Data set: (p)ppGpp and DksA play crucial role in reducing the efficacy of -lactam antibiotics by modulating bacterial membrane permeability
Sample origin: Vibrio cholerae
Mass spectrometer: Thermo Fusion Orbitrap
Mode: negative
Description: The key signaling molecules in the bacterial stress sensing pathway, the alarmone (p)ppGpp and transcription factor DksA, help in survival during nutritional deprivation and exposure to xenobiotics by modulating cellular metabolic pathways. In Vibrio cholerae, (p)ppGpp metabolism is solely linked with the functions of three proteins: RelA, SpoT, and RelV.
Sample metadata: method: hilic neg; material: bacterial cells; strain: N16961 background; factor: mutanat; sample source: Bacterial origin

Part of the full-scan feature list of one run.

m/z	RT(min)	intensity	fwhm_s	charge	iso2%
399.2616	1.35	1.2e4	5	-	-
139.9754	1.35	8.3e3	20	-	-
85.0293	1.35	8.0e3	14	-	-
759.4214	1.38	5.3e4	7	-	-
117.0555	1.38	4.9e4	16	-	-
826.5584	1.38	4.8e4	9	1	28
232.9755	1.38	4.3e4	18	-	-
374.2218	1.38	4.1e4	12	1	37
487.3059	1.38	3.7e4	9	1	28
600.3902	1.38	3.1e4	5	-	-
314.2088	1.38	3.0e4	9	-	-
649.7135	1.38	2.9e4	9	2	-
234.9759	1.38	2.6e4	20	-	-
723.5030	1.38	1.6e4	7	-	-
850.6030	1.38	1.5e4	7	-	-
142.0202	1.38	1.4e4	32	-	-
130.0872	1.38	9.2e3	37	-	-
218.9598	1.38	8.9e3	12	-	-
140.9860	1.38	8.0e3	20	-	-
123.9019	1.38	6.1e3	28	-	-
231.9504	1.41	3.8e4	12	-	-
500.6579	1.41	3.5e4	9	2	-
143.9155	1.41	3.2e4	14	-	-
201.0255	1.41	3.1e4	16	-	-
202.9874	1.41	3.1e4	18	-	-
152.8514	1.41	1.2e4	11	-	-
236.9713	1.41	1.1e4	21	-	-
285.1822	1.41	1.1e4	18	-	-
261.1378	1.41	1.0e4	12	-	-
154.8495	1.41	9.1e3	9	-	-
88.0038	1.41	7.8e3	25	-	-
382.8864	1.41	6.1e3	30	-	-
222.9604	1.41	5.0e3	9	-	-
356.1036	1.44	3.5e4	16	-	-
179.0382	1.44	2.4e4	18	-	-
296.0825	1.44	2.1e4	14	-	-
134.9433	1.44	1.9e4	27	-	-
95.0249	1.44	1.5e4	14	-	-
314.7310	1.44	1.2e4	14	-	-
227.0050	1.44	9.4e3	16	-	-
388.6641	1.44	9.3e3	11	-	-
240.7982	1.44	7.7e3	12	-	-
312.7338	1.44	7.4e3	12	-	-
316.7283	1.44	6.2e3	9	-	-
401.2406	1.44	5.8e3	7	-	-
134.0471	1.47	4.1e4	25	-	-
160.9412	1.47	2.7e4	12	-	-
499.6499	1.47	1.3e4	9	-	-
215.0151	1.47	1.0e4	16	-	-
189.0768	1.47	1.0e4	11	-	-
170.9701	1.47	9.6e3	9	-	-
282.8089	1.47	9.3e3	12	-	-
184.9858	1.47	8.6e3	11	-	-
187.0098	1.47	8.1e3	14	-	-
164.0716	1.47	7.9e3	30	-	-
314.8849	1.47	7.7e3	12	-	-
96.0089	1.47	7.7e3	23	-	-
446.6225	1.47	7.3e3	9	-	-
257.0072	1.47	7.1e3	18	-	-
192.9586	1.47	7.1e3	23	-	-
177.0411	1.47	6.1e3	23	-	-
386.6662	1.47	6.1e3	7	-	-
172.9578	1.47	5.9e3	14	-	-
372.6896	1.47	5.4e3	9	-	-
226.9366	1.47	5.4e3	11	-	-
376.7992	1.47	5.3e3	9	-	-
332.0947	1.50	3.6e4	21	-	-
174.0230	1.50	3.0e4	21	-	-
162.0784	1.50	2.9e4	12	-	-
116.9723	1.50	2.5e4	20	-	-
340.1264	1.50	2.5e4	12	-	-
120.9276	1.50	2.1e4	27	-	-
102.9566	1.50	2.1e4	16	-	-
294.1210	1.50	1.5e4	12	-	-
342.0879	1.50	1.3e4	12	-	-
229.9889	1.50	1.2e4	7	-	-
143.9784	1.50	1.2e4	25	-	-
91.0300	1.50	9.7e3	41	-	-
238.8011	1.50	8.3e3	12	-	-
118.9694	1.50	7.7e3	30	-	-
231.9818	1.50	7.6e3	7	-	-
391.0212	1.50	6.6e3	34	-	-
125.9287	1.50	5.9e3	11	-	-
374.8020	1.50	5.9e3	9	-	-
398.8464	1.50	5.5e3	11	-	-
118.0409	1.50	5.3e3	18	-	-
317.0993	1.53	2.8e4	11	-	-
137.0243	1.53	2.6e4	14	-	-
131.0348	1.53	1.7e4	14	-	-
112.9878	1.53	1.7e4	32	-	-
247.9558	1.53	1.5e4	12	-	-
303.0835	1.53	1.5e4	9	-	-
300.8693	1.53	1.4e4	23	-	-
290.8405	1.53	1.3e4	12	-	-
106.0409	1.53	1.3e4	28	-	-
292.8378	1.53	1.1e4	12	-	-
266.7961	1.53	1.0e4	12	-	-
158.9950	1.53	1.0e4	28	-	-
130.9572	1.53	9.2e3	60	-	-
133.0505	1.53	8.8e3	14	-	-
276.8249	1.53	8.2e3	12	-	-
104.9537	1.53	7.8e3	11	-	-
302.8667	1.53	6.7e3	11	-	-
185.1547	1.53	6.5e3	23	-	-
310.8981	1.53	6.2e3	11	-	-
278.8221	1.53	6.1e3	7	-	-
346.9284	1.53	6.0e3	21	-	-
364.7728	1.53	5.6e3	14	-	-
257.2399	1.53	5.4e3	11	-	-
694.3754	1.53	5.3e3	9	-	-
118.9181	1.56	3.0e4	27	-	-
98.9667	1.56	1.6e4	23	-	-
99.9256	1.56	1.6e4	32	-	-
320.0737	1.56	1.3e4	11	-	-
138.0559	1.56	1.3e4	30	-	-
268.7932	1.56	1.1e4	11	-	-
213.8798	1.56	1.1e4	14	-	-
121.9439	1.56	8.5e3	16	-	-
280.8117	1.56	7.6e3	12	-	-
135.9023	1.56	7.0e3	12	-	-
406.9495	1.56	6.9e3	28	-	-
213.1860	1.56	6.5e3	21	-	-
124.0402	1.56	6.4e3	25	-	-
248.9734	1.56	5.9e3	21	-	-
177.9031	1.56	5.9e3	11	-	-
348.9254	1.56	5.3e3	16	-	-
168.9140	1.56	5.1e3	19	-	-
96.9696	1.59	4.8e4	21	-	-
259.8163	1.59	4.8e4	9	-	-
155.8655	1.59	4.6e4	7	-	-
540.5180	1.59	3.1e4	9	-	-
464.5879	1.59	2.9e4	9	-	-
119.9468	1.59	2.9e4	14	-	-
466.5852	1.59	2.7e4	9	-	-
117.9285	1.59	2.5e4	18	-	-
468.5825	1.59	2.2e4	9	-	-
542.5152	1.59	2.1e4	9	-	-
614.4509	1.59	2.1e4	7	-	-
688.3837	1.59	2.0e4	9	-	-
706.3547	1.59	2.0e4	12	-	-
538.5206	1.59	1.7e4	9	-	-
616.4474	1.59	1.6e4	11	-	-
628.4273	1.59	1.6e4	9	-	-
690.3807	1.59	1.6e4	11	-	-
394.6502	1.59	1.4e4	7	-	-
708.3521	1.59	1.4e4	12	-	-
988.1089	1.59	1.3e4	7	-	-
544.5127	1.59	1.3e4	9	-	-
692.3778	1.59	1.3e4	7	-	-
612.4539	1.59	1.3e4	11	-	-
986.1109	1.59	1.2e4	7	-	-
686.3865	1.59	1.2e4	12	-	-
146.9658	1.59	1.1e4	11	-	-
618.4452	1.59	1.1e4	7	-	-
764.3132	1.59	1.1e4	11	-	-
300.7490	1.59	1.1e4	9	-	-
301.1043	1.59	9.7e3	12	-	-
702.3599	1.59	8.7e3	12	-	-
762.3171	1.59	8.0e3	11	-	-
124.0515	1.59	7.9e3	11	-	-
502.6566	1.59	7.9e3	12	-	-
118.9267	1.59	7.4e3	14	-	-
672.4101	1.59	7.2e3	12	-	-
984.1145	1.59	7.2e3	9	-	-
974.1322	1.59	6.8e3	9	-	-
157.8626	1.59	6.4e3	14	-	-
766.3105	1.59	5.6e3	9	-	-
480.5622	1.62	5.5e4	9	-	-
336.6916	1.62	5.4e4	11	-	-
484.5568	1.62	4.7e4	9	-	-
318.7202	1.62	4.4e4	9	-	-
556.4921	1.62	4.2e4	9	-	-
410.6242	1.62	4.1e4	7	-	-
242.7904	1.62	3.9e4	9	-	-
558.4893	1.62	3.4e4	9	-	-
404.6324	1.62	3.2e4	7	-	-
314.7259	1.62	3.2e4	9	-	-
390.6554	1.62	2.9e4	9	-	-
137.8917	1.62	2.9e4	14	-	-
240.7933	1.62	2.9e4	9	-	-
554.4948	1.62	2.8e4	11	-	-
392.6528	1.62	2.6e4	9	-	-
262.7588	1.62	2.5e4	9	-	-
630.4247	1.62	2.2e4	9	-	-
486.5541	1.62	2.2e4	11	-	-
155.9110	1.62	2.0e4	9	-	-
704.3573	1.62	2.0e4	11	-	-
478.5650	1.62	2.0e4	9	-	-
632.4220	1.62	1.8e4	11	-	-
320.7174	1.62	1.8e4	9	-	-
560.4866	1.62	1.8e4	9	-	-
244.7874	1.62	1.6e4	11	-	-
231.0446	1.62	1.6e4	14	-	-
241.0830	1.62	1.6e4	12	-	-
161.8422	1.62	1.5e4	14	-	-
634.4194	1.62	1.5e4	9	-	-
338.6889	1.62	1.5e4	9	-	-
192.0336	1.62	1.5e4	12	-	-
176.0386	1.62	1.5e4	23	-	-
412.6214	1.62	1.3e4	9	-	-
